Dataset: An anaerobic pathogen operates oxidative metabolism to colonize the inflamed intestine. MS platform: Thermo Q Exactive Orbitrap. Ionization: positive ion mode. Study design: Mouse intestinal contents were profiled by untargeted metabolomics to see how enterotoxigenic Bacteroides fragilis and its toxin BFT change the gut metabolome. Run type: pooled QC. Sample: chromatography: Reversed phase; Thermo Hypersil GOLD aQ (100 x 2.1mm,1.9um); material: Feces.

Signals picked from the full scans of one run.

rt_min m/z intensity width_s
11.70 992.414 3.1e5 4
11.74 309.087 1.8e6 5
11.74 531.310 3.5e5 4
11.75 599.319 5.6e5 4
11.75 599.520 4.0e5 4
11.75 599.119 3.1e5 4
11.78 232.097 6.4e5 5
11.78 468.307 3.0e5 7
11.79 362.217 7.6e5 5
11.81 585.397 7.1e5 4
11.81 496.303 3.1e5 4
11.83 945.505 8.1e5 6
11.85 617.366 3.5e5 6
11.85 347.243 3.3e5 6
11.88 118.086 2.3e6 17
11.88 538.281 1.4e6 6
11.88 591.318 1.3e6 8
11.88 498.288 1.1e6 9
11.88 336.238 9.9e5 6
11.88 319.211 8.1e5 6
11.88 462.267 4.9e5 6
11.88 341.193 4.4e5 6
11.90 406.295 2.6e6 4
11.90 507.274 8.5e5 6
11.93 717.375 6.2e5 9
11.96 529.294 2.5e6 4
11.96 512.268 6.3e5 4
11.96 590.322 5.2e5 6
12.00 621.936 9.9e5 4
12.00 247.081 5.4e5 6
12.00 685.833 3.5e5 6
12.03 594.337 1.6e6 4
12.03 106.086 5.5e5 50
12.05 847.413 9.7e5 7
12.10 591.317 2.6e6 6
12.10 596.518 2.2e6 4
12.10 745.395 2.1e6 4
12.10 745.145 2.1e6 4
12.10 531.310 3.2e5 8
12.12 462.267 1.5e6 6
12.12 536.325 1.3e6 6
12.12 575.336 8.2e5 4
12.12 133.329 7.9e5 6
12.12 305.232 6.8e5 6
12.12 80.050 5.8e5 83
12.12 554.246 5.7e5 7
12.12 133.332 4.4e5 6
12.12 515.315 3.2e5 8
12.15 73.065 3.6e5 209
12.17 589.302 1.9e6 6
12.17 468.307 3.4e5 12
12.19 529.294 3.7e5 8
12.22 363.195 1.4e6 5
12.22 385.177 4.7e5 5
12.22 233.132 4.3e5 5
12.30 336.253 9.0e5 4
12.30 325.155 6.1e5 5
12.30 496.304 5.8e5 5
12.30 685.833 5.0e5 4
12.30 379.123 3.3e5 5
12.34 492.234 8.1e5 6
12.34 74.096 4.3e5 11
12.34 747.914 3.9e5 4
12.34 595.272 3.1e5 4
12.37 363.195 1.2e6 6
12.37 200.165 6.1e5 13
12.37 385.177 4.3e5 9
12.45 804.714 1.8e6 4
12.45 83.061 1.1e6 55
12.45 571.305 3.7e5 4
12.45 174.091 3.1e5 5
12.45 478.263 3.0e5 7
12.46 118.086 2.2e6 17
12.46 536.265 1.1e6 5
12.46 496.273 8.5e5 7
12.48 859.412 6.8e5 5
12.48 496.304 4.3e5 5
12.51 273.076 1.5e6 5
12.51 529.294 4.0e5 5
12.53 695.378 1.7e6 5
12.53 74.096 4.7e5 11
12.53 498.289 3.2e5 10
12.56 489.307 2.6e6 6
12.56 363.194 5.4e5 6
12.56 412.236 5.2e5 6
12.56 286.165 3.1e5 4
12.58 966.088 1.3e6 6
12.58 517.331 1.1e6 6
12.58 500.304 4.1e5 5
12.58 464.283 3.2e5 4
12.61 442.316 2.4e6 8
12.61 389.268 3.4e5 11
12.64 496.273 1.5e6 5
12.64 514.283 1.5e6 5
12.64 547.305 1.2e6 6
12.64 392.218 8.7e5 9
12.64 512.268 6.3e5 6
12.64 87.081 5.2e5 28
12.66 536.265 3.4e5 5
12.69 345.181 4.5e5 4
